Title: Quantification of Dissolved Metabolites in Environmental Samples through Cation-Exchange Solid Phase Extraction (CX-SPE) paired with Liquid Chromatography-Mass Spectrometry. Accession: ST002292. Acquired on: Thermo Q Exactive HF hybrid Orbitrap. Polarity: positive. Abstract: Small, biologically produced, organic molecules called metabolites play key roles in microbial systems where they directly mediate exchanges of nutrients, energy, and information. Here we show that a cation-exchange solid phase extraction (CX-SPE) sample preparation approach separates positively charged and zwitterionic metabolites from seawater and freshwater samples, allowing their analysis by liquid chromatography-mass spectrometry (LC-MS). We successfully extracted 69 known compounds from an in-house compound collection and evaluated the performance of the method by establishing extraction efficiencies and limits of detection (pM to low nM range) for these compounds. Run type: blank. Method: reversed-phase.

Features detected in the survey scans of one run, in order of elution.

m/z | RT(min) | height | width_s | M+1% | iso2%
183.989 | 0.80 | 8.2e4 | 7 | - | -
234.031 | 0.80 | 7.8e4 | 2 | - | -
100.040 | 0.80 | 2.6e5 | 3 | - | -
95.061 | 0.80 | 1.5e5 | 5 | - | -
391.011 | 0.80 | 1.1e5 | 3 | - | -
151.112 | 0.80 | 1.1e5 | 16 | - | -
391.003 | 0.80 | 8.3e4 | 4 | - | -
458.990 | 0.80 | 8.0e4 | 3 | - | -
255.044 | 0.80 | 7.2e4 | 3 | - | -
432.029 | 0.81 | 4.8e5 | 3 | 16 | -
148.977 | 0.81 | 2.9e5 | 8 | - | -
130.967 | 0.81 | 2.3e5 | 8 | - | -
166.086 | 0.81 | 1.8e5 | 3 | - | -
409.013 | 0.81 | 1.2e5 | 3 | - | -
152.995 | 0.81 | 1.2e5 | 9 | - | -
302.546 | 0.81 | 1.0e5 | 4 | - | -
205.010 | 0.81 | 9.5e4 | 3 | - | -
97.029 | 0.81 | 9.5e4 | 9 | - | -
153.074 | 0.81 | 8.3e4 | 5 | - | -
406.975 | 0.81 | 8.3e4 | 4 | - | -
148.112 | 0.81 | 7.0e4 | 18 | - | -
705.104 | 0.81 | 4.9e5 | 3 | 22 | -
176.001 | 0.81 | 4.3e5 | 2 | - | -
224.504 | 0.81 | 2.7e5 | 3 | - | -
372.029 | 0.81 | 2.1e5 | 2 | - | -
214.015 | 0.81 | 1.7e5 | 3 | - | -
727.086 | 0.81 | 1.7e5 | 3 | - | -
226.025 | 0.81 | 1.7e5 | 4 | - | -
110.522 | 0.81 | 1.3e5 | 4 | - | -
437.008 | 0.81 | 1.1e5 | 3 | - | -
276.971 | 0.81 | 1.1e5 | 3 | - | -
323.059 | 0.81 | 1.0e5 | 3 | - | -
374.040 | 0.81 | 1.0e5 | 3 | - | -
257.545 | 0.81 | 9.4e4 | 3 | - | -
291.989 | 0.81 | 8.9e4 | 3 | - | -
236.533 | 0.81 | 7.5e4 | 2 | - | -
197.983 | 0.81 | 7.4e4 | 2 | - | -
217.534 | 0.81 | 7.0e4 | 3 | - | -
317.997 | 0.81 | 7.0e4 | 3 | - | -
128.951 | 0.82 | 3.7e5 | 8 | - | -
176.972 | 0.82 | 2.9e5 | 143 | - | -
185.023 | 0.82 | 2.1e5 | 7 | - | -
155.054 | 0.82 | 1.8e5 | 5 | - | -
218.984 | 0.82 | 1.6e5 | 8 | - | -
137.988 | 0.82 | 1.4e5 | 9 | - | -
195.968 | 0.82 | 1.3e5 | 10 | - | -
473.005 | 0.82 | 1.2e5 | 4 | - | -
743.051 | 0.82 | 1.2e5 | 2 | - | -
174.149 | 0.82 | 8.9e4 | 7 | - | -
172.977 | 0.82 | 8.6e4 | 8 | - | -
91.028 | 0.82 | 7.9e4 | 8 | - | -
442.952 | 0.82 | 7.5e4 | 4 | - | -
293.999 | 0.82 | 7.0e4 | 8 | - | -
273.979 | 0.82 | 7.0e4 | 3 | - | -
126.055 | 0.82 | 6.9e4 | 6 | - | -
124.039 | 0.83 | 3.4e5 | 4 | - | -
152.118 | 0.83 | 7.8e4 | 2 | - | -
199.988 | 0.83 | 4.4e5 | 6 | - | -
169.977 | 0.83 | 1.8e5 | 6 | - | -
103.087 | 0.83 | 1.4e5 | 5 | - | -
273.127 | 0.83 | 1.3e5 | 6 | - | -
99.014 | 0.83 | 8.1e4 | 3 | - | -
202.017 | 0.84 | 1.0e5 | 2 | - | -
139.075 | 0.84 | 7.2e4 | 8 | - | -
173.030 | 0.84 | 2.4e5 | 10 | - | -
173.092 | 0.84 | 1.6e5 | 4 | - | -
139.982 | 0.84 | 1.3e5 | 36 | - | -
111.985 | 0.84 | 8.1e4 | 6 | - | -
354.033 | 0.84 | 7.7e4 | 7 | - | -
218.974 | 0.85 | 1.6e5 | 9 | - | -
180.073 | 0.85 | 1.3e5 | 3 | - | -
168.565 | 0.85 | 8.6e4 | 6 | - | -
146.961 | 0.85 | 6.8e4 | 5 | - | -
163.133 | 0.85 | 2.1e5 | 39 | - | -
102.531 | 0.85 | 9.5e4 | 7 | - | -
156.966 | 0.85 | 7.3e4 | 6 | - | -
157.122 | 0.85 | 7.2e4 | 11 | - | -
99.532 | 0.86 | 2.5e5 | 8 | - | -
173.059 | 0.86 | 7.6e4 | 6 | - | -
111.056 | 0.87 | 3.7e5 | 5 | - | -
191.023 | 0.87 | 1.6e5 | 7 | - | -
124.097 | 0.87 | 1.3e5 | 6 | - | -
114.039 | 0.87 | 6.6e4 | 6 | - | -
114.972 | 0.87 | 1.7e5 | 58 | - | -
195.959 | 0.87 | 8.5e4 | 4 | - | -
217.089 | 0.88 | 4.8e5 | 177 | - | -
200.972 | 0.88 | 1.5e5 | 186 | - | -
107.071 | 0.88 | 1.3e5 | 10 | - | -
298.042 | 0.88 | 7.6e4 | 8 | - | -
102.055 | 0.88 | 1.8e5 | 10 | - | -
180.087 | 0.88 | 1.6e5 | 3 | - | -
146.118 | 0.88 | 1.2e5 | 3 | - | -
316.053 | 0.88 | 9.2e4 | 8 | - | -
97.008 | 0.88 | 8.1e4 | 4 | - | -
290.001 | 0.88 | 7.9e4 | 1 | - | -
168.096 | 0.89 | 4.0e5 | 2 | - | -
295.006 | 0.89 | 2.1e5 | 2 | - | -
143.118 | 0.89 | 2.0e5 | 3 | - | -
159.011 | 0.89 | 1.5e5 | 30 | - | -
255.044 | 0.89 | 1.4e5 | 2 | - | -
271.990 | 0.89 | 1.3e5 | 2 | - | -
149.940 | 0.89 | 1.2e5 | 14 | - | -
218.970 | 0.89 | 1.2e5 | 2 | - | -
156.040 | 0.89 | 1.1e5 | 9 | - | -
313.017 | 0.89 | 8.1e4 | 2 | - | -
167.093 | 0.89 | 7.9e4 | 1 | - | -
134.118 | 0.89 | 4.6e5 | 1 | - | -
215.087 | 0.89 | 3.4e5 | 95 | - | -
120.056 | 0.89 | 3.2e5 | 2 | - | -
90.948 | 0.89 | 2.2e5 | 10 | - | -
120.981 | 0.89 | 2.1e5 | 3 | - | -
189.073 | 0.89 | 1.5e5 | 1 | - | -
231.995 | 0.89 | 1.0e5 | 14 | - | -
194.118 | 0.90 | 4.4e5 | 2 | - | -
97.084 | 0.90 | 3.9e5 | 1 | - | -
126.092 | 0.90 | 3.0e5 | 2 | - | -
170.078 | 0.90 | 2.5e5 | 1 | - | -
274.038 | 0.90 | 2.4e5 | 2 | - | -
104.107 | 0.90 | 2.1e5 | 2 | - | -
104.071 | 0.90 | 1.9e5 | 2 | - | -
142.123 | 0.90 | 1.7e5 | 2 | - | -
140.107 | 0.90 | 1.6e5 | 3 | - | -
199.108 | 0.90 | 1.4e5 | 2 | - | -
218.175 | 0.90 | 1.3e5 | 2 | - | -
167.023 | 0.90 | 1.3e5 | 4 | - | -
272.022 | 0.90 | 1.1e5 | 2 | - | -
197.129 | 0.90 | 9.6e4 | 1 | - | -
106.065 | 0.90 | 8.7e4 | 2 | - | -
163.039 | 0.90 | 8.6e4 | 23 | - | -
220.051 | 0.90 | 8.2e4 | 16 | - | -
376.031 | 0.90 | 7.9e4 | 1 | - | -
173.100 | 0.90 | 4.1e5 | 2 | - | -
180.102 | 0.90 | 3.4e5 | 6 | - | -
165.102 | 0.90 | 3.1e5 | 2 | - | -
170.081 | 0.90 | 2.9e5 | 2 | - | -
102.128 | 0.90 | 2.8e5 | 2 | - | -
197.027 | 0.90 | 2.6e5 | 3 | - | -
126.055 | 0.90 | 2.6e5 | 2 | - | -
367.071 | 0.90 | 2.6e5 | 1 | - | -
119.531 | 0.90 | 2.5e5 | 3 | - | -
127.050 | 0.90 | 2.3e5 | 2 | - | -
156.102 | 0.90 | 2.2e5 | 2 | - | -
160.097 | 0.90 | 2.2e5 | 4 | - | -
136.076 | 0.90 | 1.9e5 | 2 | - | -
157.097 | 0.90 | 1.5e5 | 3 | - | -
151.087 | 0.90 | 1.5e5 | 2 | - | -
196.060 | 0.90 | 1.5e5 | 2 | - | -
184.133 | 0.90 | 1.5e5 | 2 | - | -
142.050 | 0.90 | 1.4e5 | 2 | - | -
129.066 | 0.90 | 1.3e5 | 3 | - | -
181.061 | 0.90 | 1.3e5 | 2 | - | -
187.108 | 0.90 | 1.1e5 | 2 | - | -
175.050 | 0.90 | 1.1e5 | 3 | - | -
214.906 | 0.90 | 9.6e4 | 21 | - | -
199.071 | 0.90 | 9.2e4 | 2 | - | -
123.117 | 0.90 | 9.1e4 | 15 | - | -
196.553 | 0.90 | 8.8e4 | 3 | - | -
209.092 | 0.90 | 8.3e4 | 2 | - | -
204.087 | 0.90 | 8.0e4 | 1 | - | -
211.108 | 0.90 | 7.7e4 | 8 | - | -
104.043 | 0.91 | 4.6e5 | 2 | - | -
105.049 | 0.91 | 3.9e5 | 2 | - | -
110.526 | 0.91 | 3.2e5 | 3 | - | -
317.012 | 0.91 | 2.9e5 | 2 | - | -
458.984 | 0.91 | 2.8e5 | 2 | - | -
184.990 | 0.91 | 2.5e5 | 2 | - | -
208.097 | 0.91 | 2.3e5 | 2 | - | -
200.128 | 0.91 | 2.2e5 | 3 | - | -
137.071 | 0.91 | 2.0e5 | 2 | - | -
162.076 | 0.91 | 2.0e5 | 2 | - | -
497.973 | 0.91 | 1.9e5 | 1 | - | -
109.076 | 0.91 | 1.8e5 | 2 | - | -
144.066 | 0.91 | 1.8e5 | 2 | - | -
159.113 | 0.91 | 1.8e5 | 1 | - | -
185.092 | 0.91 | 1.7e5 | 2 | - | -
112.076 | 0.91 | 1.6e5 | 3 | - | -
258.043 | 0.91 | 1.6e5 | 2 | - | -
198.113 | 0.91 | 1.5e5 | 3 | - | -
103.036 | 0.91 | 1.4e5 | 2 | - | -
210.076 | 0.91 | 1.2e5 | 2 | - | -
170.118 | 0.91 | 1.2e5 | 9 | - | -
182.118 | 0.91 | 1.1e5 | 6 | - | -
212.092 | 0.91 | 1.1e5 | 1 | - | -
222.984 | 0.91 | 1.1e5 | 3 | - | -
121.040 | 0.91 | 1.1e5 | 2 | - | -
126.066 | 0.91 | 1.1e5 | 1 | - | -
226.107 | 0.91 | 1.1e5 | 2 | - | -
188.092 | 0.91 | 1.0e5 | 2 | - | -
293.996 | 0.91 | 9.0e4 | 2 | - | -
101.108 | 0.91 | 8.5e4 | 2 | - | -
186.076 | 0.91 | 8.2e4 | 3 | - | -
115.051 | 0.91 | 7.4e4 | 4 | - | -
340.028 | 0.91 | 4.9e5 | 3 | - | -
484.068 | 0.91 | 4.8e5 | 2 | - | -
299.001 | 0.91 | 4.5e5 | 2 | - | -
133.541 | 0.91 | 4.3e5 | 3 | - | -
174.113 | 0.91 | 3.9e5 | 3 | - | -
144.102 | 0.91 | 3.5e5 | 2 | - | -
403.027 | 0.91 | 3.4e5 | 1 | - | -
243.044 | 0.91 | 3.4e5 | 2 | - | -
99.018 | 0.91 | 3.3e5 | 2 | - | -
142.086 | 0.91 | 3.1e5 | 2 | - | -
216.123 | 0.91 | 3.1e5 | 2 | - | -
425.009 | 0.91 | 3.0e5 | 1 | - | -
218.005 | 0.91 | 2.9e5 | 3 | - | -
397.025 | 0.91 | 2.9e5 | 2 | - | -
380.026 | 0.91 | 2.9e5 | 2 | - | -
219.044 | 0.91 | 2.8e5 | 2 | - | -
478.050 | 0.91 | 2.6e5 | 1 | - | -
362.016 | 0.91 | 2.3e5 | 2 | - | -
140.071 | 0.91 | 2.3e5 | 3 | - | -
98.012 | 0.91 | 2.3e5 | 1 | - | -
116.522 | 0.91 | 2.0e5 | 2 | - | -
396.018 | 0.91 | 2.0e5 | 2 | - | -
368.023 | 0.91 | 1.9e5 | 2 | - | -
115.038 | 0.91 | 1.9e5 | 1 | - | -
326.996 | 0.91 | 1.9e5 | 3 | - | -
125.060 | 0.91 | 1.8e5 | 3 | - | -
446.991 | 0.91 | 1.8e5 | 1 | - | -
168.066 | 0.91 | 1.8e5 | 3 | - | -
115.047 | 0.91 | 1.8e5 | 1 | - | -
99.031 | 0.91 | 1.8e5 | 2 | - | -
190.107 | 0.91 | 1.7e5 | 2 | - | -
213.019 | 0.91 | 1.5e5 | 2 | - | -
147.055 | 0.91 | 1.5e5 | 2 | - | -
191.009 | 0.91 | 1.5e5 | 2 | - | -
259.031 | 0.91 | 1.4e5 | 3 | - | -
306.039 | 0.91 | 1.4e5 | 2 | - | -
440.973 | 0.91 | 1.4e5 | 1 | - | -
186.113 | 0.91 | 1.4e5 | 5 | - | -
280.990 | 0.91 | 1.3e5 | 2 | - | -
399.017 | 0.91 | 1.3e5 | 2 | - | -
198.076 | 0.91 | 1.0e5 | 2 | - | -
444.069 | 0.91 | 1.0e5 | 1 | - | -
99.081 | 0.91 | 1.0e5 | 20 | - | -
162.546 | 0.91 | 9.9e4 | 2 | - | -
119.025 | 0.91 | 9.7e4 | 2 | - | -
345.007 | 0.91 | 9.6e4 | 2 | - | -
213.124 | 0.91 | 9.4e4 | 2 | - | -
313.007 | 0.91 | 9.3e4 | 2 | - | -
175.108 | 0.91 | 8.6e4 | 4 | - | -
190.003 | 0.91 | 8.4e4 | 1 | - | -
167.070 | 0.91 | 8.0e4 | 3 | - | -
184.061 | 0.91 | 7.3e4 | 3 | - | -
354.992 | 0.91 | 7.2e4 | 2 | - | -
204.065 | 0.91 | 6.9e4 | 3 | - | -
374.088 | 0.91 | 6.7e4 | 4 | - | -
222.113 | 0.92 | 5.2e5 | 2 | - | -
131.039 | 0.92 | 4.4e5 | 3 | - | -
139.538 | 0.92 | 3.8e5 | 2 | - | -
127.527 | 0.92 | 3.8e5 | 2 | - | -
98.024 | 0.92 | 3.8e5 | 2 | - | -
220.043 | 0.92 | 3.2e5 | 3 | - | -
132.040 | 0.92 | 2.3e5 | 1 | - | -
238.107 | 0.92 | 2.2e5 | 3 | - | -
277.040 | 0.92 | 2.1e5 | 2 | - | -
210.113 | 0.92 | 1.8e5 | 3 | - | -
246.187 | 0.92 | 1.7e5 | 1 | - | -
208.061 | 0.92 | 1.7e5 | 3 | - | -
142.996 | 0.92 | 1.5e5 | 52 | - | -
242.020 | 0.92 | 1.5e5 | 2 | - | -
157.134 | 0.92 | 1.3e5 | 2 | - | -
276.034 | 0.92 | 1.3e5 | 2 | - | -
185.034 | 0.92 | 1.2e5 | 3 | - | -
163.087 | 0.92 | 9.7e4 | 2 | - | -
198.008 | 0.92 | 9.6e4 | 3 | - | -
219.004 | 0.92 | 8.9e4 | 2 | - | -
494.073 | 0.92 | 7.7e4 | 2 | - | -
447.347 | 0.92 | 7.2e4 | 54 | - | -
243.059 | 0.93 | 2.8e5 | 3 | - | -
142.546 | 0.93 | 2.3e5 | 3 | - | -
248.038 | 0.93 | 1.3e5 | 3 | - | -
207.012 | 0.93 | 1.3e5 | 3 | - | -
252.123 | 0.93 | 1.1e5 | 3 | - | -
225.022 | 0.93 | 9.7e4 | 3 | - | -
324.084 | 0.93 | 7.9e4 | 2 | - | -
211.033 | 0.93 | 7.5e4 | 3 | - | -
152.057 | 0.93 | 4.3e5 | 2 | - | -
235.049 | 0.93 | 3.6e5 | 2 | - | -
154.048 | 0.93 | 3.1e5 | 2 | - | -
154.086 | 0.93 | 2.5e5 | 3 | - | -
240.161 | 0.93 | 2.0e5 | 2 | - | -
133.086 | 0.93 | 1.6e5 | 2 | - | -
161.006 | 0.93 | 1.5e5 | 3 | - | -
187.058 | 0.93 | 1.5e5 | 2 | - | -
148.039 | 0.93 | 1.4e5 | 4 | - | -
150.091 | 0.93 | 1.2e5 | 7 | - | -
104.031 | 0.93 | 1.1e5 | 13 | - | -
217.085 | 0.93 | 1.1e5 | 1 | - | -
201.026 | 0.93 | 1.1e5 | 3 | - | -
145.050 | 0.93 | 9.2e4 | 2 | - | -
188.128 | 0.93 | 8.8e4 | 9 | - | -
189.052 | 0.94 | 2.1e5 | 2 | - | -
168.565 | 0.94 | 1.3e5 | 7 | - | -
172.059 | 0.94 | 1.0e5 | 4 | - | -
127.021 | 0.94 | 7.5e4 | 1 | - | -
145.097 | 0.94 | 4.2e5 | 2 | - | -
122.060 | 0.94 | 3.5e5 | 33 | - | -
111.044 | 0.94 | 2.8e5 | 2 | - | -
184.097 | 0.94 | 1.3e5 | 5 | - | -
190.155 | 0.94 | 1.2e5 | 2 | - | -
142.034 | 0.94 | 7.4e4 | 6 | - | -
231.105 | 0.94 | 7.3e4 | 1 | - | -
167.082 | 0.94 | 7.3e4 | 9 | - | -
208.133 | 0.95 | 4.6e5 | 4 | 11 | -
167.079 | 0.95 | 2.9e5 | 2 | - | -
149.953 | 0.95 | 1.6e5 | 26 | - | -
193.097 | 0.95 | 8.0e4 | 2 | - | -
354.033 | 0.95 | 7.4e4 | 26 | - | -
175.097 | 0.95 | 7.2e4 | 2 | - | -
162.091 | 0.95 | 6.9e4 | 2 | - | -
138.055 | 0.95 | 5.0e5 | 2 | - | -
122.019 | 0.95 | 3.6e5 | 145 | - | -
233.100 | 0.95 | 3.6e5 | 2 | - | -
108.081 | 0.95 | 2.5e5 | 6 | - | -
199.094 | 0.95 | 1.8e5 | 2 | - | -
141.091 | 0.95 | 1.6e5 | 6 | - | -
100.025 | 0.95 | 1.3e5 | 171 | - | -
256.176 | 0.95 | 1.1e5 | 2 | - | -
213.925 | 0.95 | 1.1e5 | 11 | - | -
302.048 | 0.95 | 9.8e4 | 2 | - | -
130.526 | 0.95 | 9.0e4 | 5 | - | -
180.990 | 0.95 | 8.2e4 | 223 | - | -
225.524 | 0.95 | 8.2e4 | 4 | - | -
155.993 | 0.95 | 7.2e4 | 3 | - | -
214.253 | 0.95 | 7.0e4 | 4 | - | -
150.014 | 0.96 | 4.1e5 | 149 | - | -
218.975 | 0.96 | 2.1e5 | 5 | - | -
123.056 | 0.96 | 1.8e5 | 2 | - | -
154.097 | 0.96 | 1.6e5 | 2 | - | -
110.009 | 0.96 | 9.5e4 | 162 | - | -
250.051 | 0.96 | 7.7e4 | 4 | - | -
268.176 | 0.96 | 7.1e4 | 1 | - | -
151.035 | 0.96 | 4.9e5 | 71 | - | -
186.956 | 0.96 | 3.2e5 | 162 | - | -
167.549 | 0.96 | 2.8e5 | 15 | - | -
255.944 | 0.96 | 1.9e5 | 4 | - | -
162.007 | 0.96 | 1.7e5 | 155 | - | -
316.053 | 0.96 | 1.3e5 | 5 | - | -
218.984 | 0.96 | 1.2e5 | 6 | - | -
184.003 | 0.96 | 1.2e5 | 5 | - | -
196.133 | 0.96 | 1.2e5 | 3 | - | -
298.042 | 0.96 | 1.1e5 | 6 | - | -
174.076 | 0.96 | 7.2e4 | 7 | - | -
273.955 | 0.96 | 6.8e4 | 3 | - | -
116.002 | 0.97 | 4.4e5 | 314 | - | -
255.011 | 0.97 | 3.9e5 | 27 | - | -
165.046 | 0.97 | 2.2e5 | 24 | - | -
268.154 | 0.97 | 1.4e5 | 3 | - | -
237.000 | 0.97 | 1.1e5 | 9 | - | -
232.928 | 0.97 | 9.9e4 | 4 | - | -
100.510 | 0.97 | 9.0e4 | 52 | - | -
160.987 | 0.97 | 7.8e4 | 4 | - | -
169.097 | 0.97 | 2.7e5 | 3 | - | -
152.107 | 0.97 | 2.2e5 | 5 | - | -
129.979 | 0.97 | 1.5e5 | 192 | - | -
132.004 | 0.97 | 1.3e5 | 140 | - | -
195.968 | 0.97 | 1.2e5 | 4 | - | -
195.959 | 0.97 | 9.8e4 | 4 | - | -
185.559 | 0.97 | 6.9e4 | 8 | - | -
128.019 | 0.98 | 3.2e5 | 163 | 15 | 15
99.513 | 0.98 | 2.0e5 | 53 | - | -
167.963 | 0.98 | 1.0e5 | 148 | - | -
177.552 | 0.98 | 9.5e4 | 13 | - | -
151.950 | 0.98 | 9.3e4 | 27 | - | -
230.048 | 0.98 | 7.7e4 | 2 | - | -
182.081 | 0.98 | 4.9e5 | 3 | - | -
188.563 | 0.98 | 2.6e5 | 21 | - | -
159.113 | 0.98 | 1.0e5 | 3 | - | -
282.170 | 0.98 | 9.0e4 | 3 | - | -
114.967 | 0.98 | 7.8e4 | 114 | - | -
218.012 | 0.98 | 6.8e4 | 2 | - | -
123.081 | 0.99 | 2.3e5 | 2 | - | -
141.102 | 0.99 | 1.2e5 | 4 | - | -
165.055 | 0.99 | 1.2e5 | 3 | - | -
148.522 | 0.99 | 8.5e4 | 18 | - | -
111.969 | 0.99 | 2.0e5 | 174 | - | -
110.522 | 0.99 | 1.1e5 | 4 | - | -
240.123 | 0.99 | 8.9e4 | 9 | - | -
150.055 | 0.99 | 7.2e4 | 3 | - | -
156.066 | 1.00 | 3.6e5 | 2 | - | -
222.112 | 1.00 | 3.5e5 | 3 | - | -
143.068 | 1.00 | 1.8e5 | 2 | - | -
218.175 | 1.00 | 1.6e5 | 2 | - | -
142.086 | 1.00 | 4.4e5 | 3 | - | -
327.980 | 1.00 | 2.8e5 | 4 | - | -
324.997 | 1.00 | 2.0e5 | 4 | - | -
194.081 | 1.00 | 1.6e5 | 3 | - | -
101.071 | 1.00 | 1.6e5 | 3 | - | -
169.032 | 1.00 | 1.2e5 | 2 | - | -
91.028 | 1.00 | 1.2e5 | 17 | - | -
182.056 | 1.00 | 1.2e5 | 2 | - | -
306.002 | 1.00 | 1.0e5 | 4 | - | -
266.139 | 1.00 | 9.9e4 | 3 | - | -
169.960 | 1.00 | 7.4e4 | 27 | - | -
411.932 | 1.00 | 7.3e4 | 4 | - | -
336.974 | 1.00 | 7.3e4 | 4 | - | -
334.978 | 1.01 | 2.5e5 | 5 | - | -
228.032 | 1.01 | 2.2e5 | 2 | - | -
345.991 | 1.01 | 1.6e5 | 4 | - | -
